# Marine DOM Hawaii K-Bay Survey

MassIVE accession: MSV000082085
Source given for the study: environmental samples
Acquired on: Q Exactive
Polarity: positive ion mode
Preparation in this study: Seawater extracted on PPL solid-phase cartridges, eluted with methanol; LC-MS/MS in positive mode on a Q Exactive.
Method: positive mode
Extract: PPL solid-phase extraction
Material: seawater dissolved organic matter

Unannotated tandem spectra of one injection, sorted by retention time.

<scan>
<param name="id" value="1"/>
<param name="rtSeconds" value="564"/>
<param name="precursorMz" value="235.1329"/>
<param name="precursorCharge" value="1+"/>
<mass_to_charge>235.1330 217.1587 217.1228 180.0730 179.1064 179.0703 177.0902 177.0550 175.1490 175.1125 175.0740 170.9578 161.0951 161.0585 147.0803 133.1016 123.1169 121.1015 119.0855 113.0234 91.0548 89.0599 85.0287 81.0699</mass_to_charge>
<intensity>100 12 12 9 24 67 6 37 6 6 7 9 6 5 8 11 48 11 6 37 5 8 6 8</intensity>
</scan>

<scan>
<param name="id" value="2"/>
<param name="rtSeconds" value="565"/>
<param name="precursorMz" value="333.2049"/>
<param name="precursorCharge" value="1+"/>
<mass_to_charge>333.2047 317.1747 316.1902 315.1952 314.9818 299.1625 289.1798 287.2003 278.2112 213.1272 194.1152 185.1317 185.0963 179.1066 173.1327 171.1180 163.1479 161.1326 145.1012 135.1173 135.0805 133.1010 128.9539 125.0963 121.1006 119.0853 109.1010 107.0852 105.0699 105.0336 101.0597 100.0757 95.0857 93.0699 91.0540 81.0699</mass_to_charge>
<intensity>100 30 12 23 9 7 12 21 8 8 14 8 8 9 12 9 22 7 10 8 11 9 7 8 12 11 8 9 9 13 9 8 29 11 9 12</intensity>
</scan>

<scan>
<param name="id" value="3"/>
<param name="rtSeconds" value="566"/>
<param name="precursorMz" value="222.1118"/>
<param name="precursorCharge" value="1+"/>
<mass_to_charge>222.1126 178.1228 177.0545 176.9807 163.0388 153.0547 149.0234 135.0440 121.1011 119.0492 91.0543</mass_to_charge>
<intensity>18 7 24 2 6 3 100 3 3 7 3</intensity>
</scan>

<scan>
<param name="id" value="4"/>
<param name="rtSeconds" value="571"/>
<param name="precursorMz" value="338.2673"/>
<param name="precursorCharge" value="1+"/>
<mass_to_charge>338.2667 320.2261 303.1943 296.1506 275.1987 239.2053 183.1169 173.1337 165.0165 161.0969 121.1016 119.0857 109.1014 109.0649 107.0854 95.0854 87.0441 81.0702</mass_to_charge>
<intensity>100 2 2 3 2 1 1 2 2 2 2 2 2 2 2 3 2 3</intensity>
</scan>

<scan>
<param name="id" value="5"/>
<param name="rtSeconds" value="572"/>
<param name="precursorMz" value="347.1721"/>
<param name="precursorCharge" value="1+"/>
<mass_to_charge>217.0343 186.0845 185.0808 157.0133 139.0025 130.0216 129.0182 111.0078 91.0543</mass_to_charge>
<intensity>3 5 39 15 9 8 100 3 2</intensity>
</scan>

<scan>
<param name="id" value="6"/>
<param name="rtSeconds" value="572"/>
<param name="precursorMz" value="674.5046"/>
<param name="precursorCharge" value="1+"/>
<mass_to_charge>512.5904 447.3471 291.2168 233.1749 175.1329 157.1228 118.0945 117.0910 115.0751 101.0963 99.0803 97.0653</mass_to_charge>
<intensity>2 7 3 12 40 3 3 100 15 3 3 2</intensity>
</scan>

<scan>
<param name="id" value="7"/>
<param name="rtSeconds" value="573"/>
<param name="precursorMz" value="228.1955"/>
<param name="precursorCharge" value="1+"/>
<mass_to_charge>228.1965 211.1694 194.1620 193.1586 176.1516 175.1481 151.1482 151.1116 149.1324 147.1167 137.0960 135.1167 133.1012 129.0910 123.1166 123.0807 121.1014 119.0856 111.1169 111.0804 110.1046 109.1012 107.0856 105.0699 99.0802 97.1012 97.0650 96.0890 95.0856 93.0700 91.0543 90.9766 85.0649 83.0857 81.0701 79.0545</mass_to_charge>
<intensity>12 7 4 25 11 56 9 3 7 12 8 7 18 3 7 4 4 16 4 10 5 57 7 6 3 24 9 9 100 11 5 3 5 34 36 5</intensity>
</scan>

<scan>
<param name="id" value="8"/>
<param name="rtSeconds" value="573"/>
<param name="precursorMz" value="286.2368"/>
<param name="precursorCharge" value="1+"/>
<mass_to_charge>229.1994 229.1793 228.1958 211.1693 210.1852 194.1620 193.1586 176.1515 175.1481 151.1481 149.1325 147.1167 137.0959 135.1167 133.1011 129.0908 129.0181 123.1166 123.0803 121.1011 119.0855 111.1167 111.0804 110.1046 109.1012 107.0855 105.0698 97.1012 97.0648 96.0887 95.0855 93.0699 91.0542 85.0650 83.0857 81.0700</mass_to_charge>
<intensity>20 7 100 25 28 12 57 19 93 13 8 15 11 10 24 5 10 7 6 7 20 7 12 6 62 9 8 29 8 7 86 12 6 6 37 36</intensity>
</scan>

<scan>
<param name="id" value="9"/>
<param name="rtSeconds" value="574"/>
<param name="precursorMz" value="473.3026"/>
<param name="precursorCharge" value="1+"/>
<mass_to_charge>473.3057 453.1604 451.0501 447.3443 443.9447 354.1394 336.3070 335.3043 269.2672 268.2631 207.0491 206.0455 175.1125 123.1172 123.0799 121.1010 109.1013 107.0856 95.0859 87.0443 81.0703</mass_to_charge>
<intensity>40 2 3 2 2 2 3 17 23 100 5 79 2 3 2 3 5 3 3 3 4</intensity>
</scan>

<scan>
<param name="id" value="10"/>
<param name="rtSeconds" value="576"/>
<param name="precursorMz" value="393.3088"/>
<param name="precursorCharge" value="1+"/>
<mass_to_charge>393.3090 377.0606 353.1714 341.1976 336.3073 335.3030 291.2488 290.2451 285.1342 269.2675 268.2634 157.0133 139.0027 129.0179 127.0561 126.0526 81.0702</mass_to_charge>
<intensity>100 3 3 8 14 45 10 37 1 6 22 6 1 4 2 48 1</intensity>
</scan>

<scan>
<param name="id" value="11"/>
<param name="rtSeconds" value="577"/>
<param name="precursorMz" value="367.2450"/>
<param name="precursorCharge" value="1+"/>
<mass_to_charge>367.2455 352.1830 349.2162 332.2201 327.1527 282.2617 281.2584 250.1761 218.2046 198.2048 197.2012 171.1167 151.0762 147.1166 145.1017 137.0953 121.1019 109.1013 107.0855 95.0854 93.0698 87.0264 85.1014 85.0647 81.0695</mass_to_charge>
<intensity>100 2 1 4 3 15 46 1 1 5 33 1 1 1 1 1 1 1 2 1 1 4 1 1 1</intensity>
</scan>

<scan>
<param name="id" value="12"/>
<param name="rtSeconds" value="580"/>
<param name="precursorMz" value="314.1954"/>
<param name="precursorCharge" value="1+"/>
<mass_to_charge>314.1992 297.1836 269.2664 241.1263 240.1229 185.0639 184.0604 167.0531 166.0499 157.0133 156.0656 140.0057 139.0026 138.0548 95.0855</mass_to_charge>
<intensity>3 2 7 15 75 11 100 5 49 10 11 2 27 2 2</intensity>
</scan>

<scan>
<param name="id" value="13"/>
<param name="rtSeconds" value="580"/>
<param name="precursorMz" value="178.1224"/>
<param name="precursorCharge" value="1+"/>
<mass_to_charge>178.1226 160.1125 150.0269 120.0525 119.0492 92.0575 91.0543 88.0216</mass_to_charge>
<intensity>100 1 3 5 53 1 16 1</intensity>
</scan>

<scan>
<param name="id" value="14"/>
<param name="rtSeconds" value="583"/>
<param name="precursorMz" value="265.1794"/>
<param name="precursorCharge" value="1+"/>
<mass_to_charge>265.1797 258.2162 247.1687 237.1273 225.1974 220.1788 219.1749 209.1170 191.1068 163.1118 161.1327 151.1484 149.1327 147.1164 145.1002 135.0800 135.0441 133.1016 129.9874 128.9532 123.0808 121.1012 109.1013 107.0855 107.0492 105.0698 105.0337 97.0649 95.0854 93.1092 91.8641 87.0440 85.0652 81.0703</mass_to_charge>
<intensity>100 1 2 2 2 2 7 12 8 5 1 1 1 2 1 1 3 2 7 3 1 2 2 2 1 1 3 2 1 1 1 11 1 1</intensity>
</scan>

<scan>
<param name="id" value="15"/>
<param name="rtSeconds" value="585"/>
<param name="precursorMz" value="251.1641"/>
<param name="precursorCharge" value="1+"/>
<mass_to_charge>251.1634 233.1540 211.0438 210.1851 195.1015 195.0644 185.1426 177.1278 177.0891 152.0066 149.0961 145.1011 139.0393 137.1697 135.1166 135.0805 131.0856 130.0729 129.0699 117.0698 109.1014 107.0853 107.0495 105.0703 105.0336 104.1071 98.9915 98.0622 97.0649 95.0856 93.0696 91.0542 87.0446 81.0704 80.9478</mass_to_charge>
<intensity>79 6 7 7 58 7 5 5 5 10 6 9 9 5 7 8 39 17 100 22 7 6 7 8 62 8 5 4 5 17 6 24 4 4 5</intensity>
</scan>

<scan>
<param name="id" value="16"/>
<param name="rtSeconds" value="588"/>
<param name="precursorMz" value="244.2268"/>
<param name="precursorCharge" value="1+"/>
<mass_to_charge>244.2272 228.2038 227.2224 227.2007 227.1436 226.2164 226.1806 185.1323 184.1775 183.1740 163.0981 157.1014 123.1165 109.1013 107.9669 97.1014 95.0856 85.1013 85.0651 83.0856 81.0701</mass_to_charge>
<intensity>86 20 5 100 2 26 3 3 2 12 2 3 7 23 12 2 42 29 2 12 12</intensity>
</scan>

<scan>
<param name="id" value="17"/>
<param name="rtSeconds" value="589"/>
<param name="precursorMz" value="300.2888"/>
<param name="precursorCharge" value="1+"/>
<mass_to_charge>300.2891 283.2821 282.2785 104.0705 101.0790 100.0757</mass_to_charge>
<intensity>100 3 9 3 4 78</intensity>
</scan>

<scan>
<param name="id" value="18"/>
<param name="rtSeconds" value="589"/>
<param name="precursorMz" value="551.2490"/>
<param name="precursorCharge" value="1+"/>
<mass_to_charge>551.2457 341.0508 326.2378 325.2347 249.0036 230.9935 149.0208 115.0365</mass_to_charge>
<intensity>12 4 26 100 6 4 4 3</intensity>
</scan>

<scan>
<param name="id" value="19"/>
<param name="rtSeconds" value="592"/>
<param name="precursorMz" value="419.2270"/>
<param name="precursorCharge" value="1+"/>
<mass_to_charge>243.0858 217.0340 186.0844 185.0809 157.0132 149.0594 139.0024 130.0217 129.0182 116.0786 115.0754 111.0076</mass_to_charge>
<intensity>2 3 5 46 16 3 8 8 100 3 39 3</intensity>
</scan>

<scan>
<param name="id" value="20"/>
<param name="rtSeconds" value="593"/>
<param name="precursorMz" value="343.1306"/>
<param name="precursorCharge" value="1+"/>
<mass_to_charge>343.1295 326.3057 325.1780 283.2826 282.2787 255.2317 240.2332 159.1177 145.1010 133.1011 133.0855 132.0445 121.1010 109.1010 107.0858 105.0701 99.0916 97.1009 95.0856 95.0159 89.0600 83.0857 81.0702</mass_to_charge>
<intensity>46 11 3 19 100 23 3 2 2 3 3 6 2 4 2 2 2 3 4 3 3 3 8</intensity>
</scan>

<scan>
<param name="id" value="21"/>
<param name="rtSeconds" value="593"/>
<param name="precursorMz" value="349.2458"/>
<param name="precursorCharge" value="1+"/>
<mass_to_charge>349.2441 333.2074 315.1962 314.1799 309.1451 289.1793 287.2011 185.1331 179.1066 161.0960 159.1172 151.1121 145.1021 137.0961 133.1012 123.0799 121.1011 119.0855 107.0857 106.0764 95.0854 93.0701 90.9770 83.0858 81.0702</mass_to_charge>
<intensity>100 5 8 4 6 5 6 5 5 5 5 4 5 5 4 5 8 5 5 4 8 4 5 5 7</intensity>
</scan>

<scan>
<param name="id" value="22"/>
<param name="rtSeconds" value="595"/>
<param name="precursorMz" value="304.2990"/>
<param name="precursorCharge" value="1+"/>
<mass_to_charge>304.2993 213.2407 212.2373 92.0575 91.0543</mass_to_charge>
<intensity>100 6 29 5 53</intensity>
</scan>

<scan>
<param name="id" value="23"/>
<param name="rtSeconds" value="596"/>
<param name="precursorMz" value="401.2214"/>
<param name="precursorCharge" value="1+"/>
<mass_to_charge>361.2321 343.1317 342.2021 341.1974 267.1226 259.7744 255.8532 213.0758 211.0599 171.1163 161.1326 158.0166 157.0133 140.0060 139.0023 135.0804 130.1586 129.9873 129.0183 119.0851 99.0439 95.0854 93.0706 83.0856 81.0701 79.9742</mass_to_charge>
<intensity>3 15 4 15 4 3 3 12 10 3 3 5 100 4 41 3 3 3 3 4 5 3 8 3 3 3</intensity>
</scan>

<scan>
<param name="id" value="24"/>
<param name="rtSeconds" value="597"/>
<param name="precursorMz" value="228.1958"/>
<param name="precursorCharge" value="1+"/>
<mass_to_charge>228.1967 211.1687 211.1265 193.1585 176.1517 175.1483 163.9649 161.1326 151.1482 151.0391 147.1166 137.0965 135.1167 133.1013 130.1590 123.1165 123.0800 119.9751 119.0856 118.9674 116.9517 111.0802 110.1042 109.1013 107.0854 105.0698 105.0336 97.1013 96.0890 95.0856 93.0697 91.0541 90.9765 85.0649 83.0857 81.0701</mass_to_charge>
<intensity>12 12 11 27 14 60 18 8 13 46 12 4 9 20 40 8 7 17 18 10 4 10 11 56 11 8 14 40 10 100 12 10 16 15 42 49</intensity>
</scan>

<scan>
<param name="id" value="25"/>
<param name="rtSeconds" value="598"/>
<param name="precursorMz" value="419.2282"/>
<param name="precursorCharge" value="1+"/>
<mass_to_charge>217.0349 213.0754 185.0808 158.0169 157.0132 139.0025 130.0215 129.0182 116.0787 115.0753</mass_to_charge>
<intensity>4 3 16 2 21 8 3 44 8 100</intensity>
</scan>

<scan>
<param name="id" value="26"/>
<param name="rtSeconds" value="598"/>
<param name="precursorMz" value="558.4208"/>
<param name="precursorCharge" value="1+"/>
<mass_to_charge>541.3955 473.3058 447.3460 415.8411 355.1313 283.1724 259.2259 253.8054 226.9514 215.2012 177.1126 171.1747 165.1289 163.9650 161.1181 140.0687 134.0896 133.0858 117.0910 109.0646 107.0851 93.0699 90.9770 90.0631 89.0598 87.0443 85.1013</mass_to_charge>
<intensity>3 4 3 2 8 3 3 2 3 3 17 3 3 2 3 8 3 53 11 2 2 2 3 4 100 20 19</intensity>
</scan>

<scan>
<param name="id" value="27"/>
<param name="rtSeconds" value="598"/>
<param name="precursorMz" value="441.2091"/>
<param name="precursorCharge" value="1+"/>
<mass_to_charge>441.2092 382.1920 381.1885 370.1536 369.1519 343.1325 327.1413 325.1260 309.1300 297.1303 281.1353 279.2311 207.0634 87.0443</mass_to_charge>
<intensity>100 10 33 1 5 1 1 2 4 2 3 1 1 1</intensity>
</scan>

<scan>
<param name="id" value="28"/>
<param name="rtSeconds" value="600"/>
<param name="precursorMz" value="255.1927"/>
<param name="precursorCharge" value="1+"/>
<mass_to_charge>255.1930 195.1380</mass_to_charge>
<intensity>100 1</intensity>
</scan>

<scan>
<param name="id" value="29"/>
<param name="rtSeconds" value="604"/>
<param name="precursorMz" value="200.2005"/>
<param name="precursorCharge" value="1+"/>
<mass_to_charge>200.2009 130.1227 128.1433 116.1070 103.0946 102.0914 100.0757 97.1013 95.0855 89.0790 88.0758 86.0600 85.1013 83.0857</mass_to_charge>
<intensity>100 1 1 3 1 11 1 1 1 1 18 1 1 1</intensity>
</scan>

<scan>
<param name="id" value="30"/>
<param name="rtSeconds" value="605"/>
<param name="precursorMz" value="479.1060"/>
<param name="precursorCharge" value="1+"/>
<mass_to_charge>434.1313 433.1400 416.1206 415.1277 412.1230 411.1191 344.1353 343.1319</mass_to_charge>
<intensity>10 4 12 4 3 7 23 100</intensity>
</scan>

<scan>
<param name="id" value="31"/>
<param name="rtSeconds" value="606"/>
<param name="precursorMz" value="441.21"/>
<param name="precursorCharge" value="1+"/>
<mass_to_charge>441.2097 382.1920 381.1885 370.1532 369.1516 343.1322 327.1407 325.1257 309.1301 297.1306 87.0441</mass_to_charge>
<intensity>100 13 45 1 5 3 1 2 6 6 2</intensity>
</scan>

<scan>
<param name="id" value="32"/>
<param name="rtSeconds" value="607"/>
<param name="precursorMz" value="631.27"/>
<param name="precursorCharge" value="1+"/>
<mass_to_charge>631.2680 344.1348 343.1316 312.1285 311.1255 242.2847 164.9204 142.9386</mass_to_charge>
<intensity>19 23 100 5 29 3 2 11</intensity>
</scan>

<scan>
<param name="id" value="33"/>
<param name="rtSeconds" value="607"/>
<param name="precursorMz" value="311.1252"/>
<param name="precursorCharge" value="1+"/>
<mass_to_charge>311.1258 142.9386 109.1013 95.0856 83.0858 81.0700</mass_to_charge>
<intensity>91 100 2 3 2 3</intensity>
</scan>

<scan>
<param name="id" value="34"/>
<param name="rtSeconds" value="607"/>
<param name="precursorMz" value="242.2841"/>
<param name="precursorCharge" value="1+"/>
<mass_to_charge>242.2843 201.2041 99.1167 86.1046 85.1013</mass_to_charge>
<intensity>100 2 1 1 17</intensity>
</scan>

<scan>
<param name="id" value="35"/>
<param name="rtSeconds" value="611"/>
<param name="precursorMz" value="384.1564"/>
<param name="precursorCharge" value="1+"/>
<mass_to_charge>349.2727 344.1352 343.1316 321.2785 317.2059 107.0857 81.0701</mass_to_charge>
<intensity>4 20 100 4 9 4 5</intensity>
</scan>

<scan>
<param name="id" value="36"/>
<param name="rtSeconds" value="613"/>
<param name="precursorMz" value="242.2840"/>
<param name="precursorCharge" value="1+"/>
<mass_to_charge>242.2843 130.1591 99.1169 86.1047 85.1014</mass_to_charge>
<intensity>100 2 1 1 17</intensity>
</scan>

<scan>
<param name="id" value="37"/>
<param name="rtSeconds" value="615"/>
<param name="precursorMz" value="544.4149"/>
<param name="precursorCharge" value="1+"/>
<mass_to_charge>544.4171 460.3294 459.3259 403.2646 295.2038 239.1422 177.1276 121.0647 86.0966</mass_to_charge>
<intensity>5 43 100 3 3 2 7 3 34</intensity>
</scan>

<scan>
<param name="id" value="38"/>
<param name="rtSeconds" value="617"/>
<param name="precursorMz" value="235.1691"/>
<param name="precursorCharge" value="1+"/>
<mass_to_charge>235.1693 180.1100 179.1067 123.0440</mass_to_charge>
<intensity>100 4 26 1</intensity>
</scan>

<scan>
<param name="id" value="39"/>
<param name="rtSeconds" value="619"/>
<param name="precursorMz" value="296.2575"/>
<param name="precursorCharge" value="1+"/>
<mass_to_charge>296.2583 280.2349 279.2314 262.2247 261.2211 251.2369 243.2109 233.2264 219.2109 173.1328 170.1176 163.1483 154.1309 153.1275 153.0916 149.1326 149.0963 145.1012 137.1326 135.1168 135.0809 133.1012 131.0857 123.1169 121.1012 113.0963 111.0805 109.1013 107.0856 97.1011 97.0650 95.0856 93.0700 83.0857 81.0701 79.0544</mass_to_charge>
<intensity>25 28 100 9 28 9 17 18 7 7 11 8 10 66 7 13 9 6 11 39 8 8 8 15 31 6 7 32 31 11 9 48 30 28 42 14</intensity>
</scan>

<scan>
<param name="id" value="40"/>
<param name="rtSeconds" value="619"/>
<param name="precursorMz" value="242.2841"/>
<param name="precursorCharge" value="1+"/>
<mass_to_charge>242.2843 86.1046 85.1013</mass_to_charge>
<intensity>100 1 16</intensity>
</scan>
